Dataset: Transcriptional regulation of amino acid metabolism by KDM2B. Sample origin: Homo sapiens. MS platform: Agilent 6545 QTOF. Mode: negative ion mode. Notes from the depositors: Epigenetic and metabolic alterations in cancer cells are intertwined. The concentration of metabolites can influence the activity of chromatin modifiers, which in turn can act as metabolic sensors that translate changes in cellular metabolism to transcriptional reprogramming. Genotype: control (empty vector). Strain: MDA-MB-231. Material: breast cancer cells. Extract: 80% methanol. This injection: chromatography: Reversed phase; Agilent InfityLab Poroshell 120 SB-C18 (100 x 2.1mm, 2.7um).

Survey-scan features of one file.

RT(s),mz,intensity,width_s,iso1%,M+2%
87,348.973,1.1e5,3,-,-
87,766.053,8.4e4,3,-,-
87,362.948,8.2e4,4,-,-
87,304.991,6.3e4,3,-,-
87,764.051,6.3e4,4,-,-
87,346.126,6.3e4,4,-,-
87,350.950,5.4e4,3,-,-
87,531.986,4.9e4,6,-,-
87,206.946,4.7e4,3,-,-
87,532.444,4.6e4,10,-,-
87,895.969,4.6e4,3,-,-
88,391.016,3.7e5,4,-,-
88,250.928,3.5e5,5,-,-
88,485.101,3.4e5,6,19,-
88,272.910,3.1e5,3,-,-
88,222.983,2.2e5,3,-,-
88,521.959,2.0e5,8,-,-
88,330.869,1.9e5,3,-,-
88,536.991,1.4e5,3,-,-
88,144.029,1.4e5,6,-,-
88,308.887,1.2e5,4,-,-
88,388.828,1.1e5,3,-,-
88,280.942,1.1e5,4,-,-
88,253.987,1.1e5,4,-,-
88,647.065,1.0e5,3,-,-
88,312.929,8.7e4,4,-,-
88,366.953,8.0e4,3,-,-
88,126.018,7.4e4,4,-,-
88,406.932,7.0e4,3,-,-
88,626.950,6.8e4,6,-,-
88,504.943,6.7e4,13,-,-
88,873.988,6.6e4,6,-,-
88,583.959,6.2e4,5,-,-
88,370.888,5.2e4,3,-,-
88,580.980,4.9e4,3,-,-
88,309.977,4.7e4,6,-,-
88,803.932,4.6e4,3,-,-
88,366.846,3.8e4,3,-,-
88,288.053,2.6e5,4,-,-
88,302.050,2.5e5,4,-,-
88,438.947,2.4e5,4,-,-
88,235.026,2.2e5,4,-,-
88,111.019,2.0e5,6,-,-
88,328.872,1.7e5,3,-,-
88,440.942,1.6e5,3,-,-
88,522.956,9.9e4,6,-,-
88,498.902,8.7e4,4,-,-
88,579.916,8.5e4,6,-,-
88,667.868,8.4e4,10,-,-
88,496.905,7.6e4,4,-,-
88,503.959,7.0e4,14,-,-
88,359.005,6.6e4,5,-,-
88,297.070,6.1e4,4,-,-
88,544.937,6.1e4,5,-,-
88,234.030,6.0e4,4,-,-
88,727.869,5.4e4,10,-,-
88,287.056,5.2e4,3,-,-
88,637.876,5.0e4,4,-,-
88,554.864,4.8e4,2,-,-
88,556.860,4.5e4,4,-,-
88,278.055,4.3e4,4,-,-
89,198.917,2.2e5,8,-,-
89,266.005,2.1e5,5,-,-
89,261.963,2.1e5,4,-,-
89,192.033,2.0e5,4,-,-
89,244.022,1.4e5,4,-,-
89,247.976,1.4e5,5,-,-
89,263.960,1.4e5,4,-,-
89,182.021,1.2e5,4,-,-
89,665.871,9.1e4,6,-,-
89,104.034,8.2e4,11,-,-
89,269.959,7.0e4,4,-,-
89,321.919,6.3e4,4,-,-
89,412.999,6.0e4,4,-,-
89,201.801,6.0e4,4,-,-
89,319.922,5.7e4,4,-,-
89,286.070,4.8e4,5,-,-
89,325.961,4.0e4,3,-,-
90,195.810,3.6e5,6,-,-
90,210.842,3.4e5,6,-,-
90,272.843,3.2e5,4,-,-
90,206.001,2.8e5,4,-,-
90,607.912,2.7e5,10,13,37
90,199.804,2.2e5,6,-,-
90,98.023,2.0e5,9,-,-
90,220.870,1.6e5,6,-,-
90,218.873,1.6e5,6,-,-
90,274.888,1.6e5,4,-,-
90,587.927,1.4e5,11,-,-
90,332.798,9.2e4,4,-,-
90,743.973,5.6e4,6,-,-
90,271.992,5.3e4,3,-,-
90,205.839,5.2e4,6,-,-
90,337.055,4.7e4,4,-,-
90,207.836,4.4e4,6,-,-
90,230.047,4.3e4,4,-,-
90,723.830,4.2e4,7,-,-
90,567.052,3.7e4,8,-,-
90,270.798,3.3e5,4,-,-
90,266.804,2.9e5,6,-,-
90,208.844,2.5e5,6,-,-
90,189.033,2.5e5,3,-,-
90,330.802,1.8e5,4,-,-
90,278.830,1.8e5,6,-,-
90,256.877,1.3e5,6,-,-
90,326.760,1.3e5,6,-,-
90,276.832,1.1e5,5,-,-
90,218.035,7.7e4,11,-,-
90,324.762,7.5e4,4,-,-
90,301.018,6.8e4,4,-,-
90,336.788,6.2e4,4,-,-
90,364.878,5.9e4,4,-,-
90,292.827,5.9e4,6,-,-
90,334.843,5.9e4,5,-,-
90,294.824,5.4e4,5,-,-
90,354.849,4.2e4,4,-,-
90,382.722,4.2e4,4,-,-
90,644.989,4.1e4,7,-,-
90,352.783,4.0e4,4,-,-
90,239.044,3.9e4,3,-,-
90,442.678,3.8e4,3,-,-
90,462.951,3.8e4,4,-,-
90,338.785,3.8e4,4,-,-
91,249.972,2.6e5,4,-,-
91,134.942,2.5e5,6,-,-
91,164.835,2.5e5,6,-,-
91,528.138,2.3e5,4,-,-
91,238.931,2.0e5,9,-,-
91,213.994,2.0e5,3,-,-
91,228.902,1.8e5,7,-,-
91,328.804,1.8e5,3,-,-
91,251.968,1.7e5,3,-,-
91,288.859,1.4e5,6,-,-
91,217.029,1.3e5,6,-,-
91,230.899,1.2e5,4,-,-
91,306.919,1.2e5,5,-,-
91,232.944,1.1e5,9,-,-
91,140.912,1.1e5,6,-,-
91,298.888,1.0e5,6,-,-
91,119.946,1.0e5,5,-,-
91,296.890,9.6e4,6,-,-
91,280.827,9.0e4,4,-,-
91,384.718,7.7e4,4,-,-
91,244.898,7.6e4,6,-,-
91,236.865,7.2e4,6,-,-
91,215.991,6.8e4,3,-,-
91,316.948,6.7e4,6,-,-
91,374.907,5.8e4,4,-,-
91,314.835,5.7e4,7,-,-
91,604.071,5.6e4,6,-,-
91,550.120,5.4e4,3,-,-
91,359.168,5.1e4,4,-,-
91,290.903,4.6e4,6,-,-
91,400.827,4.5e4,3,-,-
91,316.832,4.5e4,4,-,-
91,266.905,4.3e4,8,-,-
91,318.877,4.0e4,9,-,-
91,296.044,4.0e4,3,-,-
91,395.146,3.9e4,4,-,-
91,540.894,3.9e4,6,-,-
92,264.973,3.8e5,5,-,-
92,282.914,3.1e5,4,-,-
92,231.098,2.7e5,4,-,-
92,117.018,2.2e5,6,-,-
92,286.956,2.1e5,3,-,-
92,284.910,2.0e5,4,-,-
92,313.018,1.4e5,4,-,-
92,194.058,1.4e5,4,-,-
92,240.929,1.3e5,5,-,-
92,98.948,1.1e5,9,-,-
92,344.914,1.1e5,3,-,-
92,340.872,9.5e4,3,-,-
92,335.000,8.6e4,4,-,-
92,342.869,8.3e4,4,-,-
92,178.017,7.7e4,4,-,-
92,292.942,7.6e4,4,-,-
92,356.846,6.3e4,5,-,-
92,184.058,6.2e4,3,-,-
92,586.060,6.1e4,6,-,-
92,199.037,5.9e4,3,-,-
92,308.916,4.8e4,4,-,-
92,398.831,4.5e4,3,-,-
92,384.933,4.0e4,4,-,-
92,254.926,3.6e4,6,-,-
93,320.092,2.3e5,4,-,-
93,567.915,1.0e5,8,-,-
93,497.103,1.0e5,5,-,-
93,228.064,9.0e4,17,-,-
93,646.035,7.5e4,5,-,-
93,281.054,5.2e4,7,-,-
93,302.971,3.9e4,4,-,-
93,536.042,2.3e5,4,-,-
93,299.037,1.6e5,6,-,-
93,579.888,1.5e5,4,-,-
93,581.934,1.5e5,4,-,-
93,243.062,1.3e5,3,-,-
93,529.960,1.3e5,4,-,-
93,577.890,1.1e5,4,-,-
93,210.043,8.7e4,4,-,-
93,594.002,8.7e4,3,-,-
